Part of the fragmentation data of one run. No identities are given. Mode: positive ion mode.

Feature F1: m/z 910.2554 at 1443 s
431.0876[100]
430.0903[47]
432.0861[45]
357.0501[42]
429.0999[36]
433.1736[30]
356.1065[26]
355.0636[26]
341.0927[19]
343.0633[17]
358.1051[17]
825.6919[14]
342.1598[13]
359.1052[12]
283.1363[12]
281.0759[11]
892.9242[10]
893.8580[7]
269.0520[7]
282.1055[6]
505.0953[6]
285.1628[6]

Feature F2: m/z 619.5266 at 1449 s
619.5224[100]
600.5688[18]
601.5923[9]
264.2473[4]
263.2473[3]
262.3033[3]
252.2464[2]
335.3370[2]
363.3511[2]
341.3499[1]
588.6537[1]
265.2326[1]
313.3409[1]

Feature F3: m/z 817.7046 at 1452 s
184.0216[100]
799.6270[32]
185.0011[28]
186.0803[9]

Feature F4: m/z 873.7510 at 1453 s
815.6884[100]
855.8035[94]
594.2866[92]
856.7701[69]
814.7470[62]
595.3712[61]
837.7395[40]
838.8373[39]
864.7111[37]
635.5107[35]
854.8238[31]
827.8759[30]
615.5412[28]
813.6991[23]
763.4823[23]
697.9118[21]
593.3883[21]
557.8436[20]
600.5256[20]
705.6135[18]
722.1437[16]
834.5912[16]

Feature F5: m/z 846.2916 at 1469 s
221.0843[100]
225.0428[62]
149.0448[43]
281.0511[39]
239.0949[31]
299.0617[25]
184.0733[21]
295.1030[21]
207.0325[19]
355.0700[14]
147.0656[13]
369.1218[7]
209.0120[6]
167.0556[5]

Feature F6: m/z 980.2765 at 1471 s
281.0513[100]
341.0178[95]
221.0844[94]
355.0701[87]
149.0450[74]
299.0619[73]
359.0287[68]
415.0369[52]
225.0431[47]
285.0096[33]
239.0951[26]
147.0656[23]
400.9848[22]
429.0883[20]
207.0325[18]
344.9767[17]
266.9989[16]
326.9649[10]
475.0011[10]
167.0559[7]
418.9953[6]
295.1038[5]

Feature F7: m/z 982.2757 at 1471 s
429.0072[100]
281.0035[97]
503.0343[80]
505.1187[78]
431.0292[78]
430.0802[69]
355.0982[54]
504.1098[49]
282.0125[46]
340.9802[44]
283.0037[43]
357.0883[35]
342.9884[29]
298.9769[25]
356.0831[25]
965.0680[20]
341.9902[20]
416.9647[13]
266.8627[11]
301.0296[11]
358.9821[11]
221.0460[10]

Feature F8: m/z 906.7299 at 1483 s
906.7229[100]
184.0062[59]
847.6821[36]
846.6296[35]
429.1589[13]
355.1174[9]
888.7175[9]
620.5183[8]
723.7101[8]
889.7150[6]
548.4578[6]
848.7869[6]
452.4009[5]
821.7087[4]
887.7100[4]
597.4810[4]
625.4789[4]
871.8103[4]
279.1118[3]
341.1107[3]
845.6659[3]
549.4645[3]

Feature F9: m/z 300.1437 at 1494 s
300.1445[100]
106.0647[1]

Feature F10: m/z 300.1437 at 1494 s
283.1811[100]
242.1018[36]
265.2951[35]
200.0216[15]
240.0069[13]
73.9999[10]
258.1002[8]
136.9674[7]
97.1228[7]
170.1762[7]
243.1875[7]
93.1211[7]
128.0989[5]
268.0238[5]

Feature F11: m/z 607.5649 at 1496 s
607.5617[100]
267.2166[87]
249.2206[20]
137.0574[12]
551.3636[10]
151.0415[7]
323.3717[5]
325.3025[5]
179.2102[4]
165.1791[4]
193.1356[4]

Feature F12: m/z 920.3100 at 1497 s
221.0845[100]
225.0431[70]
149.0450[48]
281.0514[44]
239.0952[31]
299.0619[29]
207.0325[23]
295.1032[20]
147.0657[15]
355.0702[12]
167.0558[6]
369.1224[5]
209.0115[5]
184.0733[5]

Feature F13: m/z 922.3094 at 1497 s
221.0843[100]
184.0732[60]
225.0428[59]
149.0448[53]
281.0514[39]
239.0949[31]
299.0614[25]
222.0846[24]
207.0324[24]
223.0812[21]
295.1027[20]
226.0430[16]
147.0658[15]
282.0515[12]
283.0489[12]
227.0393[11]
300.0607[10]
301.0590[9]
240.0945[7]
355.0691[7]
297.1001[7]
167.0556[7]

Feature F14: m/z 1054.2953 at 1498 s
221.0845[100]
281.0508[96]
355.0698[91]
149.0448[77]
341.0175[65]
225.0430[60]
299.0614[59]
356.0709[42]
359.0292[41]
285.0100[39]
282.0516[31]
415.0373[29]
239.0950[29]
342.0185[29]
266.9988[23]
147.0657[22]
416.0364[21]
207.0319[20]
300.0625[19]
344.9764[19]
222.0853[18]
360.0274[16]

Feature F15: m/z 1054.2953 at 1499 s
355.0701[100]
281.0513[93]
221.0844[90]
341.0178[72]
149.0449[70]
299.0617[67]
225.0430[55]
359.0288[52]
285.0097[43]
415.0372[36]
239.0949[27]
266.9990[24]
400.9848[23]
147.0655[21]
344.9769[19]
207.0322[18]
326.9660[15]
429.0879[12]
167.0555[7]
324.9873[6]
209.0120[6]
475.0018[6]

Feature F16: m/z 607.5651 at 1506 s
607.5732[100]
551.2369[76]
267.2154[72]
249.2249[14]
495.2301[10]
137.0424[9]
589.5477[8]
151.1307[7]
325.2252[7]
323.2399[6]
193.1888[5]
588.6603[4]
165.1878[4]
547.3027[4]
561.4619[3]

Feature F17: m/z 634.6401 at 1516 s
616.5895[100]
265.2462[49]
264.2254[37]
615.7447[25]
266.2407[22]
604.5811[15]
283.2332[5]
369.4135[5]

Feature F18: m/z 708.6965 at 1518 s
650.6392[100]
690.5336[71]
632.5652[66]
691.4479[38]
673.6833[27]
523.4658[21]
411.3467[17]
662.4417[12]
435.1467[11]
409.3347[11]
649.4517[11]
672.6938[10]
491.4619[8]
450.4648[7]
648.7234[7]
603.6177[7]
463.3535[7]
678.5878[6]
663.4531[6]
575.4009[6]
652.1334[6]
578.2333[6]

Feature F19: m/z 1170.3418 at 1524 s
1152.8936[100]
1111.1477[85]
1153.7998[81]
752.9388[59]
941.0095[57]
1036.0745[52]
1086.2936[48]
751.3289[44]
260.2363[30]
880.9031[29]
805.3268[28]
983.7072[27]
1108.8698[25]
783.4948[24]
771.2504[24]
956.8472[23]
1023.5970[22]
1097.6472[20]
1039.5945[18]
784.5798[17]
973.0422[17]
1112.9890[16]

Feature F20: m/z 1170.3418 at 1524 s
1151.8864[100]
1152.8110[93]
1109.7772[60]
981.8903[40]
1122.9746[39]
775.4174[39]
487.5883[36]
619.2839[28]
936.0099[28]
1008.9703[27]
1037.2699[24]
1067.8513[21]
709.6634[20]
1082.3466[19]
1112.6066[17]
1008.0580[16]
926.9903[14]
982.8482[13]
588.6681[13]
994.9347[13]
896.1343[12]
1126.1997[12]

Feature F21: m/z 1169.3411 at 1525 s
1150.8827[100]
1066.8391[88]
1109.9193[70]
1151.6466[58]
1133.7120[50]
742.7529[34]
1119.7159[34]
1109.0557[33]
1152.7894[29]
820.4173[28]
842.0197[25]
1115.1913[24]
1086.8198[24]
837.7735[23]
1121.9716[21]
982.8619[20]
856.5221[19]
866.8688[18]
1055.2670[18]
785.8536[18]
951.1760[18]
912.1741[17]

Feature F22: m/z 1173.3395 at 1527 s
1154.8499[100]
1155.8241[70]
810.8633[48]
920.6570[41]
1113.9976[40]
919.9370[39]
1041.3502[32]
335.2263[29]
519.5179[23]
952.9119[21]
934.7908[21]
1085.7325[21]
1142.9399[21]
692.2337[21]
1088.3702[20]
1116.9360[20]
839.0158[19]
1112.7327[19]
921.8416[17]
1144.8619[16]
839.8265[16]
1122.1680[15]

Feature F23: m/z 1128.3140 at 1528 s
221.0845[100]
149.0447[82]
341.0174[79]
281.0514[77]
355.0703[71]
225.0428[60]
299.0618[58]
359.0285[56]
285.0097[53]
239.0953[31]
342.0187[30]
356.0708[29]
266.9994[25]
360.0287[25]
415.0370[25]
282.0522[24]
147.0658[19]
400.9832[18]
222.0855[17]
207.0334[16]
300.0626[15]
429.0911[14]

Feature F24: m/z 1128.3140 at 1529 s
221.0843[100]
341.0179[92]
355.0701[91]
281.0513[84]
149.0449[70]
225.0431[61]
299.0620[59]
359.0288[57]
285.0099[42]
239.0952[33]
415.0363[28]
400.9842[26]
266.9990[26]
207.0325[25]
147.0656[20]
429.0889[17]
344.9759[15]
326.9680[11]
418.9954[10]
167.0552[8]
209.0116[8]
324.9859[7]

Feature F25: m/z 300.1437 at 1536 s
283.0160[100]
199.9864[18]
298.0350[17]
212.1733[16]
187.0604[15]
242.1687[14]
272.1308[11]
283.9254[9]
265.0938[9]
152.1540[8]
245.0280[7]
186.0774[7]
266.2401[5]
254.2982[4]

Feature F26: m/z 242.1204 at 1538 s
182.0751[100]
169.1581[19]
225.2233[14]
199.1694[11]
196.2350[9]
183.1000[9]
184.0898[7]
197.0838[5]
188.1152[5]
198.0933[5]
140.0086[5]
168.0682[4]
98.0257[4]
206.0657[4]

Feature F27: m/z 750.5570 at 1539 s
453.2701[100]
575.4105[40]
477.2765[40]
491.3060[36]
561.3637[34]
479.3243[18]
549.3808[18]
451.2823[17]
733.5381[17]
505.3364[14]
547.4534[12]
533.3412[12]
465.3580[12]
519.3215[10]
535.3762[9]
507.3354[9]
732.5378[6]
715.4858[6]
493.2983[5]
589.4866[5]

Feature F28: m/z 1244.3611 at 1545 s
1227.9303[100]
1226.8138[75]
1209.0490[55]
896.7849[34]
476.8572[24]
1213.8427[23]
931.9430[21]
1129.8601[18]
1167.5936[15]
1187.6877[12]
1184.5372[12]
1110.8373[11]
995.9548[11]
1208.0189[11]
1159.2083[11]
1160.8000[10]
981.8127[10]
1130.9376[9]
993.4529[9]
526.1995[9]
1057.9197[9]
1076.9525[8]

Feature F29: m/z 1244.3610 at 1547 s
1225.9861[100]
1226.8961[68]
1112.1033[18]
1208.9351[16]
1127.8374[14]
1041.1125[11]
1207.0830[8]
967.9481[8]
363.1544[8]
1114.8124[7]
830.5927[7]
1184.3608[7]
1129.1119[7]
1146.7793[6]
1081.9473[6]
850.0961[6]
1207.8621[6]
1158.9404[5]
1159.9598[5]
863.9981[5]
1210.7070[5]
1059.0222[4]

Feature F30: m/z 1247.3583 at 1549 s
1228.8685[100]
1229.8429[59]
898.7073[31]
1186.6510[27]
889.5217[21]
1154.8192[19]
1209.8326[19]
1069.6836[18]
892.7162[18]
924.7853[17]
1218.0111[15]
1180.7313[14]
1189.0872[13]
1032.0997[13]
1083.5447[10]
1218.8424[10]
885.8702[10]
1137.9460[10]
1208.8750[9]
938.7125[9]
1216.7064[8]
1100.3776[8]

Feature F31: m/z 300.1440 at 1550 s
283.1511[100]
282.3444[44]
114.1404[16]
141.1579[15]
99.0198[15]
255.3011[14]
222.2606[12]
245.1307[12]
164.1840[10]
100.0017[9]
284.2666[7]
258.8594[6]
96.9516[6]
224.7647[5]
269.1896[5]
242.1538[5]
268.2174[5]
210.2560[4]
254.2851[4]

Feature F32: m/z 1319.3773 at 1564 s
1300.7743[100]
1259.2224[75]
1199.2988[45]
801.6804[40]
539.6562[37]
1118.1920[36]
1232.0850[33]
1194.8701[31]
1301.8282[27]
1302.7592[25]
1260.4028[24]
497.1141[23]
1289.4640[22]
531.6216[22]
1202.5010[22]
1283.8254[18]
1188.5054[18]
547.0939[18]
1261.5504[15]
1271.6019[14]
1257.2347[12]
1280.9709[11]

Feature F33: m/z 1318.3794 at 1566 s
1258.1809[100]
1300.1804[93]
1302.0636[59]
1185.8273[47]
1266.8956[46]
1301.0994[42]
890.5280[39]
1311.2117[38]
1303.2849[37]
1112.3177[36]
1020.0582[36]
1293.9531[30]
1230.9240[30]
1201.8075[28]
488.9992[23]
923.8961[22]
895.9028[22]
1039.9603[21]
1260.1744[20]
765.4041[20]
995.9005[19]
1272.0138[18]

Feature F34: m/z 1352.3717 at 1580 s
428.9350[100]
354.9499[95]
430.0401[47]
355.9515[43]
340.9028[40]
503.0965[34]
430.9471[29]
504.0716[25]
280.9294[22]
357.0101[18]
324.9412[17]
505.0317[17]
342.9888[16]
341.9865[13]
326.9688[11]
414.9589[8]
325.9367[7]
1319.1370[6]
281.9647[6]
282.9578[6]
1334.9313[5]
416.9748[5]

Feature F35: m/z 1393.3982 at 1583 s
1374.9222[100]
1328.1495[59]
1376.0120[53]
1275.3582[28]
1303.7731[26]
1183.0609[25]
1081.1593[25]
904.5403[23]
1078.8096[23]
1350.9513[23]
1265.1791[22]
782.5482[20]
1043.0413[19]
1349.3425[18]
825.6841[18]
1207.0077[16]
1339.3157[15]
1307.3533[14]
1329.9388[14]
673.8396[13]
1292.9384[13]
1298.2244[13]

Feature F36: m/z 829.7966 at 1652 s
570.5475[100]
523.4719[43]
225.2213[10]
272.2968[7]
95.0853[6]
109.1011[4]

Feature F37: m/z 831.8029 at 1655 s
572.4864[100]
571.5215[82]
524.4285[34]
525.4126[34]
570.5470[24]
575.3895[16]
523.4098[12]
814.6880[10]
549.4056[9]
577.4579[6]

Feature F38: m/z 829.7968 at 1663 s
570.5479[100]
523.4722[45]
225.2215[10]
272.2964[7]
95.0853[7]
109.1010[5]

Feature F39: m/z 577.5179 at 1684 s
265.2620[100]
577.5101[60]
239.1740[45]
247.2070[23]
313.2760[21]
321.2632[17]
503.4702[13]
135.0341[11]
151.0981[8]
149.0533[7]
123.0390[7]
165.0856[7]
137.0575[6]
221.2204[5]

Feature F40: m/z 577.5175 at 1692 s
265.2187[100]
577.5261[56]
239.1658[43]
313.2791[37]
321.2657[17]
135.0270[11]
503.4259[11]
151.1164[9]
137.0420[8]
123.0080[8]
165.1893[8]
149.0363[7]
221.1862[5]
163.1027[5]
266.2113[4]

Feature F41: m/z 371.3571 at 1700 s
244.2281[100]
260.2672[73]
258.2679[69]
274.3026[64]
288.2953[58]
216.1544[57]
162.0748[51]
259.3188[50]
245.2423[47]
234.2558[47]
243.2495[45]
204.2034[44]
230.2128[44]
190.1579[43]
161.1162[42]
289.2746[39]
135.0499[39]
261.2741[37]
136.0963[35]
149.0885[34]
147.0802[33]
148.0671[33]

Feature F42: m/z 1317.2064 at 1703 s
1299.0067[100]
1299.8596[43]
1226.9766[22]
1298.3049[15]
1245.2466[11]
1267.8009[11]
1268.9897[9]
1287.4338[9]
1257.1332[9]
1271.7618[7]
1227.7571[6]
1281.7898[6]
1283.0582[6]
810.7863[6]
1270.8473[6]
1255.1248[5]
1061.2113[5]
1310.7675[5]
1285.9408[4]
948.4006[4]

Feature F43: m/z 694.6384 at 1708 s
370.2537[100]
371.2537[51]
369.2448[45]
327.1334[31]
677.5089[21]
676.5092[5]

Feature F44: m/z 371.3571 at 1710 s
244.2005[100]
260.2582[69]
234.2206[61]
245.2068[54]
289.3553[51]
162.1003[50]
288.2726[48]
259.2457[47]
258.2018[45]
190.0934[44]
274.2830[43]
261.2422[42]
147.0719[39]
216.1807[39]
136.0338[37]
135.0260[36]
161.1239[34]
191.1586[33]
148.0620[32]
243.2340[32]
230.1685[31]
204.2549[31]

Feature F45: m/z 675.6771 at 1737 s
306.2848[100]
305.2611[95]
307.2778[29]
657.6329[6]
370.3801[6]

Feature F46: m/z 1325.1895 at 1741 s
674.5546[100]
673.5390[92]
1307.0588[65]
1317.6544[45]
1110.6309[45]
1267.2788[35]
1278.9679[27]
1108.2952[25]
1295.1373[23]
920.4995[21]
796.7089[17]
1048.6884[17]
1018.6631[15]
1216.6479[15]
1258.2651[15]
1251.9468[8]

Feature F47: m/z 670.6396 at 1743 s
303.1363[100]
371.3530[22]
370.3190[20]
555.2963[13]
652.5179[12]
653.5095[11]
369.2852[9]
610.3990[5]
624.6317[4]

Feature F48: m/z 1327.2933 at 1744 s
1267.9904[100]
1282.0632[76]
1281.0605[72]
995.5356[71]
1296.9703[67]
1283.2115[50]
1242.5604[47]
1146.9677[39]
1156.3049[37]
1124.8307[36]
1309.0380[36]
1267.0823[33]
1278.0691[33]
813.3611[32]
579.4084[28]
1234.0546[26]
1223.2061[26]
961.8552[22]
1157.0602[20]
550.4168[14]
1224.3871[13]
1024.5530[13]

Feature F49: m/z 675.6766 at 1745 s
306.1566[100]
305.1423[73]
307.1609[42]
657.6523[7]
370.2157[6]
369.3019[5]

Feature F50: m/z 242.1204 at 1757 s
182.0482[100]
224.1348[36]
225.2076[20]
168.9836[19]
223.1293[10]
196.1536[10]
200.0416[7]
142.1115[7]
181.2076[7]
97.9678[6]
195.1081[6]
167.0348[5]
205.2056[5]
183.1751[5]
159.0706[5]
179.0363[4]

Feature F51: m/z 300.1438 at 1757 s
282.3339[100]
283.1638[99]
211.9400[61]
240.0374[52]
114.0263[27]
161.1856[27]
258.1103[23]
179.1835[23]
202.9842[18]
176.0346[16]
273.0497[16]
167.0239[13]
97.1048[10]
251.9478[9]
209.0192[8]
192.1820[7]
166.1463[7]
138.0285[7]
253.0035[5]
198.0941[4]

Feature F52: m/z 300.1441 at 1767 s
283.2323[100]
282.2041[58]
240.0784[53]
114.1013[47]
264.2508[39]
170.9415[38]
217.1642[16]
245.1538[12]
258.1737[11]
243.0982[10]
186.2209[10]
227.1538[6]
242.2344[6]

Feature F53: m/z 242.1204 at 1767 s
181.8919[100]
224.2282[41]
225.0554[29]
183.1018[21]
184.0714[14]
97.9656[9]
200.0213[9]
214.0349[7]
164.1378[7]
197.0263[5]
205.1413[5]
200.9023[5]
168.1320[5]
206.1829[4]
178.9938[4]
165.0595[4]
199.2498[4]

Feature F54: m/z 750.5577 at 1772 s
732.5036[100]
692.1476[71]
733.4448[37]
690.3875[34]
663.4200[29]
715.3796[25]
674.4788[21]
665.2829[21]
614.3517[20]
556.3604[18]
626.7480[17]
676.5443[17]
706.6350[16]
465.3112[15]
689.1036[15]
392.1703[15]
661.3356[14]
731.4481[14]
322.2573[14]
372.1797[14]
660.1821[13]
321.2303[13]

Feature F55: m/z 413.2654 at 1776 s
301.1445[100]
413.2609[82]
395.2771[18]
353.2705[5]
189.0862[5]
171.0103[4]
355.2018[4]

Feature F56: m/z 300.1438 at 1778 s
283.2146[100]
240.0082[74]
221.0708[56]
145.0759[53]
282.2393[50]
212.0097[24]
98.1178[23]
112.1093[21]
206.0257[21]
225.0861[21]
198.2457[14]
270.1466[14]
272.2814[13]
239.2959[11]
83.0072[11]
143.0412[10]
211.0511[10]
241.0985[9]
137.0741[8]
174.0623[4]

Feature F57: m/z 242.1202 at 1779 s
181.9582[100]
224.1082[41]
225.1913[24]
182.9347[15]
181.1585[14]
200.1376[13]
168.9957[12]
199.1599[9]
154.0539[5]
184.1174[4]
179.1607[4]

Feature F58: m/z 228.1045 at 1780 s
167.9199[100]
211.0712[93]
210.1450[80]
170.0651[64]
186.9778[56]
169.0586[28]
192.2069[27]
182.2307[26]
186.0686[23]
187.9078[15]
209.1978[15]
200.1560[11]
150.0664[10]
112.1074[8]
140.1357[8]
184.1654[7]
155.8167[6]
124.8709[6]
205.1320[5]
133.8665[4]

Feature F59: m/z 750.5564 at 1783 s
732.4193[100]
690.4767[47]
692.2804[40]
715.5956[33]
733.4484[33]
689.6193[27]
626.7863[27]
663.4221[23]
731.7403[20]
691.5942[19]
665.3853[15]
629.6019[13]
591.5676[13]
706.5422[12]
632.8038[12]
714.7220[12]
716.7446[12]
530.4082[12]
593.2607[12]
471.9406[12]
590.5459[12]
613.5311[11]

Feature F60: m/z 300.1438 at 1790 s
254.3004[100]
283.1913[97]
265.2150[93]
282.2542[89]
240.0712[53]
198.2443[46]
244.8437[44]
209.1208[39]
258.2091[35]
151.0891[35]
242.0868[31]
158.0365[23]
114.0153[23]
136.9161[22]
214.0608[19]
250.0722[19]
226.1842[16]
228.0146[13]
168.0958[13]
143.0228[10]
196.9834[10]
175.0714[10]

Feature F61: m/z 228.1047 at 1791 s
168.0395[100]
210.1417[88]
170.0099[86]
211.1310[80]
186.9309[63]
182.0793[29]
186.0552[25]
169.0110[24]
193.1875[16]
179.0055[13]
183.1479[9]
134.0011[8]
155.0660[8]
85.0737[8]
209.1037[8]
200.1830[7]
164.0294[7]
211.8887[6]
157.9423[6]
180.9812[5]
127.1073[4]
226.0511[4]

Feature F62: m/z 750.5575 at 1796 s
732.5157[100]
692.3336[86]
733.6395[65]
665.2131[47]
663.4142[46]
690.5643[45]
626.5678[40]
664.4943[34]
731.7048[31]
595.8419[20]
614.2858[20]
615.3215[18]
255.7880[17]
412.9420[17]
676.6444[16]
372.2964[15]
529.1557[15]
714.4993[15]
694.2038[14]
577.9910[14]
268.0579[13]
675.5889[12]

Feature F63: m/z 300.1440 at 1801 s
282.1913[100]
82.0248[80]
151.0921[38]
214.8438[37]
238.2352[28]
212.8569[27]
240.0935[26]
272.2697[26]
171.0901[24]
126.0421[22]
183.2324[22]
110.0184[21]
97.0200[19]
181.1361[18]
254.2679[17]
218.1463[15]
250.0756[15]
241.0991[13]
185.0799[8]
167.9811[7]

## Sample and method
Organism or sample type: Homo sapiens
Acquired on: LTQ Velos ETD
Clinical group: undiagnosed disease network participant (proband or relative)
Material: blood plasma
Method: LC-MS/MS lipidomics positive mode
Study: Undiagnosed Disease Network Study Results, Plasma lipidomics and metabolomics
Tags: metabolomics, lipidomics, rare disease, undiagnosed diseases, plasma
